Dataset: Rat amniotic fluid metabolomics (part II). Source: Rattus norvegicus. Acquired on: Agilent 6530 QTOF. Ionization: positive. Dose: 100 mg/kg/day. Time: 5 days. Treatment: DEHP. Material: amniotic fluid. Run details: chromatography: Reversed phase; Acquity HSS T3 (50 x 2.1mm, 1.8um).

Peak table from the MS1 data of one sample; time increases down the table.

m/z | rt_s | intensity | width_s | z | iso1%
158.994 | 1578 | 2.5e3 | 8 | - | -
318.950 | 1578 | 1.9e3 | 19 | - | -
906.757 | 1579 | 2.9e3 | 88 | - | -
158.997 | 1580 | 2.4e3 | 6 | - | -
290.933 | 1580 | 2.0e3 | 16 | - | -
214.984 | 1580 | 2.1e3 | 62 | - | -
146.957 | 1581 | 2.5e3 | 59 | - | -
741.546 | 1581 | 2.2e3 | 10 | - | -
809.651 | 1582 | 1.0e4 | 7 | 1 | 55
229.940 | 1582 | 2.1e3 | 7 | - | -
455.286 | 1582 | 3.1e3 | 7 | 2 | 51
642.532 | 1583 | 4.3e3 | 8 | - | -
305.017 | 1584 | 2.6e3 | 12 | - | -
304.262 | 1584 | 2.0e3 | 4 | - | -
128.982 | 1584 | 2.0e3 | 5 | - | -
144.065 | 1584 | 2.9e3 | 10 | - | -
127.957 | 1585 | 8.6e3 | 17 | - | -
127.982 | 1585 | 5.3e3 | 3 | - | -
117.955 | 1585 | 2.7e3 | 20 | - | -
691.529 | 1585 | 1.0e4 | 7 | 1 | 50
693.547 | 1585 | 2.9e3 | 14 | 1 | 38
668.532 | 1585 | 2.3e3 | 6 | - | -
158.995 | 1586 | 2.2e3 | 7 | - | -
336.224 | 1586 | 1.9e3 | 4 | - | -
182.969 | 1586 | 3.5e3 | 9 | - | -
205.988 | 1587 | 2.0e3 | 31 | - | -
295.196 | 1588 | 2.5e3 | 3 | - | -
468.295 | 1588 | 3.9e3 | 7 | 2 | 61
435.308 | 1589 | 4.3e3 | 8 | 2 | 65
893.623 | 1589 | 3.6e3 | 6 | 1 | 63
436.304 | 1589 | 2.9e3 | 7 | - | -
127.964 | 1589 | 8.4e3 | 5 | - | -
435.304 | 1589 | 5.7e3 | 8 | 2 | 49
897.636 | 1589 | 3.6e3 | 7 | 1 | 61
812.614 | 1589 | 2.7e3 | 7 | - | -
887.611 | 1589 | 2.3e3 | 8 | 1 | 73
832.654 | 1589 | 2.3e3 | 5 | 2 | 90
463.284 | 1590 | 2.4e3 | 10 | 2 | 54
427.824 | 1590 | 2.0e3 | 10 | - | -
820.663 | 1591 | 4.9e3 | 6 | 1 | 61
147.955 | 1591 | 4.1e3 | 18 | - | -
925.725 | 1591 | 3.1e3 | 19 | - | -
834.670 | 1591 | 2.0e3 | 6 | - | -
147.955 | 1591 | 3.7e3 | 15 | - | -
309.207 | 1593 | 2.6e3 | 9 | - | -
640.588 | 1593 | 2.5e3 | 6 | - | -
623.502 | 1594 | 2.0e3 | 6 | 1 | 58
117.959 | 1595 | 2.4e3 | 11 | - | -
304.950 | 1595 | 1.8e3 | 8 | - | -
317.241 | 1595 | 4.2e3 | 7 | 2 | 46
717.548 | 1595 | 2.4e3 | 14 | 1 | 51
633.490 | 1595 | 2.1e3 | 6 | - | -
667.528 | 1596 | 9.4e3 | 12 | - | -
144.065 | 1596 | 2.8e3 | 9 | - | -
290.935 | 1596 | 1.9e3 | 8 | - | -
127.957 | 1597 | 9.1e3 | 4 | - | -
309.212 | 1598 | 2.6e3 | 15 | 1 | 32
295.196 | 1599 | 2.7e3 | 12 | - | -
951.738 | 1599 | 2.4e3 | 85 | - | -
143.027 | 1600 | 2.6e3 | 7 | - | -
158.998 | 1600 | 2.2e3 | 3 | - | -
182.971 | 1601 | 3.6e3 | 17 | - | -
112.006 | 1601 | 2.3e3 | 178 | - | -
575.457 | 1601 | 2.3e3 | 7 | - | -
691.530 | 1602 | 6.1e3 | 7 | 1 | 56
721.588 | 1602 | 2.9e3 | 76 | - | -
295.193 | 1602 | 2.7e3 | 5 | - | -
909.785 | 1602 | 1.8e3 | 163 | 1 | 72
128.979 | 1604 | 2.0e3 | 6 | - | -
272.946 | 1605 | 3.6e3 | 47 | - | -
323.224 | 1605 | 2.2e3 | 7 | - | -
850.683 | 1605 | 2.1e3 | 8 | 1 | 64
144.065 | 1605 | 2.7e3 | 14 | - | -
128.977 | 1607 | 2.1e3 | 7 | - | -
745.577 | 1607 | 1.9e3 | 22 | 1 | 59
290.933 | 1608 | 2.0e3 | 21 | - | -
100.962 | 1609 | 1.8e3 | 60 | - | -
295.193 | 1609 | 2.5e3 | 3 | - | -
86.960 | 1609 | 1.9e3 | 55 | - | -
182.970 | 1610 | 3.6e3 | 58 | - | -
649.515 | 1610 | 3.2e3 | 9 | - | -
330.753 | 1611 | 1.9e3 | 7 | - | -
127.957 | 1612 | 8.5e3 | 20 | - | -
182.973 | 1612 | 3.2e3 | 7 | - | -
239.149 | 1612 | 1.8e3 | 7 | - | -
763.178 | 1613 | 4.9e3 | 7 | 1 | 74
305.020 | 1613 | 2.3e3 | 5 | - | -
191.022 | 1613 | 2.0e3 | 19 | - | -
342.250 | 1613 | 3.5e3 | 9 | 2 | 60
330.251 | 1613 | 3.2e3 | 8 | - | -
758.223 | 1613 | 2.2e3 | 7 | 1 | 73
789.682 | 1613 | 2.1e3 | 9 | 1 | 60
272.948 | 1614 | 3.2e3 | 3 | - | -
683.505 | 1614 | 1.9e3 | 10 | 1 | 59
694.554 | 1614 | 4.4e3 | 7 | - | -
414.320 | 1614 | 2.6e3 | 9 | 2 | 59
146.956 | 1614 | 2.5e3 | 4 | - | -
693.553 | 1615 | 8.7e3 | 30 | 1 | 50
185.110 | 1615 | 4.3e3 | 10 | - | -
670.552 | 1615 | 2.0e3 | 10 | - | -
158.995 | 1615 | 2.6e3 | 54 | - | -
229.940 | 1615 | 2.3e3 | 5 | - | -
318.949 | 1615 | 1.8e3 | 6 | - | -
309.209 | 1617 | 3.0e3 | 59 | - | -
170.990 | 1617 | 1.9e3 | 14 | - | -
949.725 | 1618 | 4.8e3 | 55 | - | -
270.932 | 1618 | 2.6e3 | 3 | - | -
295.197 | 1618 | 2.5e3 | 5 | - | -
117.957 | 1618 | 2.4e3 | 38 | - | -
146.959 | 1620 | 2.1e3 | 4 | - | -
899.710 | 1620 | 4.2e3 | 64 | - | -
295.193 | 1620 | 2.9e3 | 11 | - | -
143.028 | 1620 | 2.6e3 | 10 | - | -
930.758 | 1620 | 1.9e3 | 80 | - | -
128.982 | 1621 | 2.3e3 | 11 | - | -
191.022 | 1621 | 1.9e3 | 12 | - | -
801.684 | 1621 | 3.7e3 | 10 | 1 | 60
625.517 | 1621 | 2.0e3 | 7 | 1 | 42
420.319 | 1622 | 5.6e3 | 9 | 2 | 58
711.567 | 1622 | 3.3e3 | 39 | - | -
144.065 | 1623 | 2.7e3 | 5 | - | -
815.700 | 1624 | 3.3e3 | 9 | 1 | 57
427.327 | 1624 | 5.3e3 | 10 | 2 | 54
950.729 | 1624 | 3.5e3 | 49 | - | -
712.571 | 1624 | 1.9e3 | 40 | - | -
900.713 | 1627 | 3.1e3 | 57 | - | -
309.213 | 1628 | 2.2e3 | 4 | - | -
323.226 | 1628 | 2.1e3 | 9 | - | -
127.956 | 1629 | 8.9e3 | 90 | - | -
127.983 | 1629 | 5.9e3 | 3 | - | -
169.079 | 1629 | 2.3e3 | 7 | - | -
185.111 | 1630 | 4.5e3 | 81 | - | -
168.016 | 1632 | 1.9e3 | 19 | - | -
191.022 | 1632 | 2.0e3 | 20 | - | -
170.990 | 1632 | 1.9e3 | 7 | - | -
425.826 | 1633 | 3.0e3 | 8 | 1 | 33
825.692 | 1633 | 1.8e3 | 23 | - | -
205.988 | 1634 | 1.9e3 | 36 | - | -
157.081 | 1635 | 1.9e3 | 5 | - | -
673.588 | 1636 | 2.4e3 | 58 | - | -
128.979 | 1636 | 2.1e3 | 18 | - | -
157.083 | 1637 | 2.2e3 | 27 | - | -
185.113 | 1638 | 4.4e3 | 5 | - | -
651.532 | 1638 | 2.7e3 | 7 | 1 | 62
146.957 | 1638 | 2.5e3 | 32 | - | -
144.065 | 1639 | 2.7e3 | 33 | - | -
723.601 | 1639 | 2.0e3 | 61 | - | -
133.970 | 1639 | 1.9e3 | 6 | - | -
270.934 | 1639 | 2.6e3 | 34 | - | -
147.956 | 1640 | 3.9e3 | 33 | - | -
323.228 | 1640 | 2.0e3 | 24 | - | -
143.029 | 1640 | 3.2e3 | 23 | - | -
155.130 | 1640 | 2.0e3 | 4 | - | -
295.198 | 1641 | 2.8e3 | 14 | - | -
295.195 | 1642 | 3.0e3 | 17 | - | -
305.014 | 1642 | 2.5e3 | 5 | - | -
272.947 | 1642 | 3.0e3 | 2 | - | -
953.756 | 1643 | 5.4e3 | 103 | - | -
127.980 | 1645 | 5.8e3 | 26 | - | -
272.945 | 1645 | 3.0e3 | 3 | - | -
369.352 | 1647 | 4.5e3 | 70 | - | -
128.979 | 1648 | 2.2e3 | 2 | - | -
719.562 | 1649 | 3.2e3 | 10 | 1 | 55
955.765 | 1649 | 2.3e3 | 100 | - | -
723.597 | 1650 | 2.0e3 | 103 | - | -
147.957 | 1651 | 3.0e3 | 3 | - | -
343.792 | 1652 | 3.9e3 | 7 | 2 | 47
128.982 | 1652 | 2.2e3 | 6 | - | -
146.960 | 1652 | 1.8e3 | 5 | - | -
128.978 | 1652 | 2.1e3 | 8 | - | -
648.628 | 1653 | 2.6e3 | 6 | 1 | 54
694.556 | 1653 | 2.4e3 | 18 | - | -
191.024 | 1653 | 1.9e3 | 4 | - | -
142.031 | 1653 | 1.9e3 | 44 | - | -
290.936 | 1653 | 1.8e3 | 9 | - | -
272.946 | 1653 | 3.1e3 | 21 | - | -
295.193 | 1654 | 2.8e3 | 7 | - | -
669.546 | 1655 | 5.8e3 | 10 | - | -
143.029 | 1655 | 2.8e3 | 11 | - | -
673.592 | 1655 | 2.3e3 | 36 | - | -
86.960 | 1655 | 1.9e3 | 64 | - | -
146.957 | 1656 | 2.1e3 | 6 | - | -
147.955 | 1657 | 3.4e3 | 9 | - | -
229.942 | 1657 | 2.7e3 | 44 | - | -
205.987 | 1657 | 1.8e3 | 11 | - | -
323.229 | 1658 | 2.1e3 | 19 | - | -
305.016 | 1659 | 2.3e3 | 5 | - | -
157.084 | 1660 | 2.0e3 | 7 | - | -
295.197 | 1660 | 2.9e3 | 7 | - | -
954.759 | 1661 | 3.8e3 | 92 | - | -
210.009 | 1661 | 1.8e3 | 57 | - | -
191.020 | 1662 | 1.8e3 | 8 | - | -
672.580 | 1662 | 2.0e3 | 6 | - | -
323.224 | 1663 | 2.0e3 | 12 | - | -
170.994 | 1664 | 1.8e3 | 5 | - | -
155.128 | 1665 | 2.3e3 | 161 | - | -
147.952 | 1666 | 3.2e3 | 7 | - | -
128.978 | 1666 | 2.2e3 | 12 | - | -
469.307 | 1666 | 2.1e3 | 3 | 2 | 62
272.946 | 1667 | 3.1e3 | 41 | - | -
816.703 | 1667 | 6.9e3 | 11 | 1 | 32
146.957 | 1667 | 2.1e3 | 37 | - | -
837.682 | 1668 | 8.8e3 | 9 | 1 | 51
144.979 | 1669 | 4.2e3 | 90 | - | -
305.019 | 1669 | 2.3e3 | 8 | - | -
142.031 | 1670 | 1.9e3 | 5 | - | -
147.955 | 1672 | 3.3e3 | 15 | - | -
188.974 | 1672 | 3.2e3 | 3 | - | -
672.587 | 1672 | 2.2e3 | 11 | - | -
670.605 | 1673 | 6.6e3 | 8 | - | -
671.594 | 1673 | 4.8e3 | 7 | 1 | 42
144.065 | 1673 | 2.6e3 | 6 | - | -
143.030 | 1674 | 2.6e3 | 5 | - | -
270.935 | 1674 | 1.9e3 | 10 | - | -
669.547 | 1675 | 4.5e3 | 9 | - | -
395.225 | 1675 | 1.9e3 | 14 | - | -
136.062 | 1675 | 1.8e3 | 19 | - | -
305.018 | 1676 | 2.2e3 | 5 | - | -
336.226 | 1676 | 2.0e3 | 4 | - | -
901.725 | 1677 | 1.0e4 | 60 | - | -
646.612 | 1677 | 2.5e3 | 7 | 1 | 46
295.198 | 1677 | 2.6e3 | 5 | - | -
127.981 | 1678 | 5.6e3 | 19 | - | -
902.729 | 1679 | 6.9e3 | 57 | - | -
295.194 | 1679 | 2.9e3 | 30 | - | -
309.211 | 1680 | 2.7e3 | 10 | - | -
323.227 | 1682 | 2.0e3 | 21 | - | -
147.953 | 1683 | 3.0e3 | 7 | - | -
144.065 | 1684 | 2.4e3 | 12 | - | -
740.602 | 1684 | 1.8e3 | 30 | - | -
688.618 | 1686 | 2.8e3 | 8 | 1 | 62
214.985 | 1687 | 2.0e3 | 54 | - | -
133.972 | 1688 | 2.0e3 | 6 | - | -
672.621 | 1690 | 4.0e3 | 7 | - | -
739.599 | 1690 | 2.8e3 | 29 | - | -
188.974 | 1691 | 3.2e3 | 4 | - | -
305.017 | 1691 | 2.5e3 | 5 | - | -
651.534 | 1691 | 2.1e3 | 8 | 1 | 59
147.979 | 1691 | 2.0e3 | 3 | - | -
182.971 | 1692 | 3.3e3 | 38 | - | -
673.612 | 1692 | 2.8e3 | 9 | - | -
658.611 | 1692 | 3.9e3 | 8 | 1 | 65
147.952 | 1692 | 2.9e3 | 6 | - | -
309.207 | 1692 | 2.8e3 | 7 | - | -
659.608 | 1692 | 2.2e3 | 5 | 1 | 35
128.980 | 1693 | 2.1e3 | 6 | - | -
323.230 | 1695 | 2.3e3 | 39 | - | -
672.612 | 1695 | 2.1e3 | 3 | - | -
178.950 | 1695 | 1.9e3 | 12 | - | -
188.976 | 1696 | 4.2e3 | 59 | - | -
926.729 | 1696 | 3.5e3 | 51 | - | -
170.990 | 1696 | 1.8e3 | 17 | - | -
144.065 | 1696 | 2.4e3 | 5 | - | -
128.981 | 1697 | 2.2e3 | 4 | - | -
147.956 | 1698 | 2.9e3 | 6 | - | -
603.533 | 1698 | 4.0e3 | 9 | 1 | 51
168.014 | 1698 | 1.8e3 | 11 | - | -
191.023 | 1699 | 1.9e3 | 44 | - | -
229.943 | 1700 | 2.9e3 | 62 | - | -
117.957 | 1700 | 2.6e3 | 78 | - | -
214.985 | 1702 | 1.9e3 | 22 | - | -
147.952 | 1703 | 2.7e3 | 3 | - | -
309.210 | 1703 | 2.7e3 | 13 | - | -
722.591 | 1704 | 4.3e3 | 99 | - | -
157.084 | 1704 | 2.2e3 | 46 | - | -
144.978 | 1704 | 3.5e3 | 10 | - | -
158.992 | 1704 | 2.3e3 | 5 | - | -
270.937 | 1704 | 2.0e3 | 5 | - | -
146.958 | 1704 | 1.8e3 | 4 | - | -
205.988 | 1704 | 1.8e3 | 72 | - | -
147.952 | 1707 | 3.4e3 | 4 | - | -
214.982 | 1707 | 2.0e3 | 10 | - | -
146.955 | 1707 | 1.9e3 | 4 | - | -
272.945 | 1710 | 2.8e3 | 4 | - | -
721.587 | 1711 | 8.5e3 | 104 | - | -
875.710 | 1711 | 3.8e3 | 54 | 1 | 64
146.957 | 1711 | 2.0e3 | 77 | - | -
925.726 | 1713 | 5.1e3 | 51 | - | -
305.019 | 1713 | 2.2e3 | 14 | - | -
337.239 | 1713 | 1.8e3 | 14 | - | -
295.196 | 1714 | 3.2e3 | 33 | - | -
182.974 | 1715 | 3.2e3 | 11 | - | -
309.212 | 1715 | 3.1e3 | 14 | - | -
147.952 | 1716 | 3.1e3 | 5 | - | -
133.968 | 1716 | 1.8e3 | 5 | - | -
155.128 | 1716 | 2.2e3 | 60 | - | -
393.301 | 1717 | 1.8e3 | 9 | - | -
270.936 | 1718 | 1.9e3 | 46 | - | -
144.064 | 1719 | 2.3e3 | 4 | - | -
169.081 | 1720 | 2.3e3 | 4 | - | -
393.297 | 1720 | 2.0e3 | 167 | - | -
147.956 | 1720 | 3.0e3 | 13 | - | -
147.952 | 1721 | 2.7e3 | 7 | - | -
127.956 | 1722 | 7.7e3 | 25 | - | -
880.744 | 1724 | 8.0e3 | 87 | - | -
144.065 | 1725 | 2.5e3 | 11 | - | -
272.946 | 1725 | 2.8e3 | 38 | - | -
323.227 | 1725 | 2.0e3 | 6 | - | -
117.956 | 1726 | 2.7e3 | 47 | - | -
142.031 | 1726 | 1.9e3 | 9 | - | -
144.980 | 1726 | 3.8e3 | 20 | - | -
309.209 | 1726 | 2.9e3 | 67 | - | -
295.194 | 1726 | 2.8e3 | 9 | - | -
127.981 | 1727 | 5.8e3 | 26 | - | -
185.112 | 1727 | 4.3e3 | 49 | - | -
694.562 | 1728 | 4.4e3 | 64 | - | -
169.078 | 1728 | 2.1e3 | 3 | - | -
336.223 | 1730 | 2.9e3 | 164 | - | -
158.996 | 1730 | 2.6e3 | 99 | - | -
178.950 | 1730 | 1.9e3 | 30 | - | -
818.615 | 1733 | 3.0e3 | 29 | - | -
323.228 | 1733 | 1.9e3 | 15 | - | -
188.976 | 1733 | 3.7e3 | 28 | - | -
825.694 | 1734 | 2.4e3 | 60 | - | -
182.975 | 1736 | 3.3e3 | 9 | - | -
295.197 | 1736 | 2.5e3 | 7 | - | -
817.612 | 1736 | 4.6e3 | 29 | - | -
214.981 | 1736 | 1.8e3 | 6 | - | -
147.956 | 1737 | 3.3e3 | 12 | - | -
735.560 | 1738 | 1.9e3 | 44 | - | -
693.559 | 1739 | 7.8e3 | 72 | - | -
191.023 | 1739 | 1.9e3 | 22 | - | -
305.019 | 1739 | 2.2e3 | 18 | - | -
696.578 | 1740 | 2.6e3 | 41 | - | -
136.064 | 1742 | 2.0e3 | 26 | - | -
142.027 | 1742 | 1.9e3 | 4 | - | -
182.972 | 1743 | 3.1e3 | 20 | - | -
735.551 | 1743 | 1.8e3 | 4 | - | -
144.980 | 1744 | 4.2e3 | 9 | - | -
143.029 | 1745 | 3.2e3 | 85 | - | -
144.064 | 1745 | 2.3e3 | 8 | - | -
229.943 | 1745 | 2.8e3 | 29 | - | -
147.952 | 1746 | 2.8e3 | 4 | - | -
323.225 | 1746 | 2.0e3 | 5 | - | -
395.224 | 1746 | 1.9e3 | 26 | - | -
187.984 | 1747 | 2.3e3 | 29 | - | -
128.983 | 1747 | 2.0e3 | 6 | - | -
697.591 | 1749 | 2.2e3 | 6 | - | -
127.981 | 1749 | 5.4e3 | 19 | - | -
295.196 | 1750 | 3.0e3 | 13 | - | -
144.977 | 1753 | 3.4e3 | 4 | - | -
305.006 | 1753 | 2.4e3 | 5 | - | -
147.955 | 1754 | 2.8e3 | 6 | - | -
158.999 | 1754 | 2.4e3 | 8 | - | -
127.956 | 1754 | 7.4e3 | 20 | - | -
632.636 | 1754 | 1.8e3 | 9 | 1 | 49
650.646 | 1755 | 3.0e3 | 9 | 1 | 59
344.801 | 1756 | 3.1e3 | 11 | 1 | 19
336.226 | 1756 | 2.3e3 | 5 | - | -
128.984 | 1756 | 2.2e3 | 15 | - | -
365.300 | 1757 | 1.9e3 | 4 | - | -
144.980 | 1757 | 3.9e3 | 28 | - | -
144.978 | 1761 | 3.8e3 | 5 | - | -
295.198 | 1762 | 3.0e3 | 8 | - | -
305.019 | 1762 | 2.1e3 | 4 | - | -
178.950 | 1762 | 2.1e3 | 21 | - | -
214.985 | 1763 | 2.0e3 | 18 | - | -
147.952 | 1764 | 3.3e3 | 15 | - | -
182.971 | 1765 | 2.8e3 | 8 | - | -
147.979 | 1766 | 1.9e3 | 6 | - | -
337.236 | 1767 | 1.8e3 | 7 | - | -
143.031 | 1767 | 3.2e3 | 9 | - | -
136.062 | 1768 | 2.0e3 | 40 | - | -
698.633 | 1769 | 2.5e3 | 14 | - | -
229.944 | 1770 | 2.8e3 | 28 | - | -
191.022 | 1770 | 2.0e3 | 15 | - | -
127.956 | 1772 | 7.4e3 | 12 | - | -
147.956 | 1773 | 2.7e3 | 9 | - | -
127.981 | 1774 | 5.4e3 | 12 | - | -
158.996 | 1775 | 2.7e3 | 28 | - | -
191.023 | 1778 | 2.0e3 | 4 | - | -
305.008 | 1778 | 2.2e3 | 7 | - | -
128.983 | 1780 | 2.5e3 | 14 | - | -
214.982 | 1780 | 2.1e3 | 9 | - | -
182.973 | 1781 | 3.0e3 | 28 | - | -
117.959 | 1781 | 2.4e3 | 3 | - | -
270.935 | 1782 | 1.8e3 | 21 | - | -
323.228 | 1782 | 2.2e3 | 49 | - | -
127.981 | 1784 | 5.0e3 | 7 | - | -
128.984 | 1789 | 2.3e3 | 4 | - | -
144.065 | 1790 | 2.3e3 | 24 | - | -
127.956 | 1790 | 6.7e3 | 7 | - | -
305.017 | 1790 | 2.1e3 | 6 | - | -
191.021 | 1790 | 1.8e3 | 13 | - | -
647.560 | 1792 | 2.9e3 | 10 | 1 | 54
127.981 | 1793 | 5.2e3 | 7 | - | -
127.968 | 1795 | 6.1e3 | 6 | - | -
128.985 | 1795 | 2.1e3 | 4 | - | -
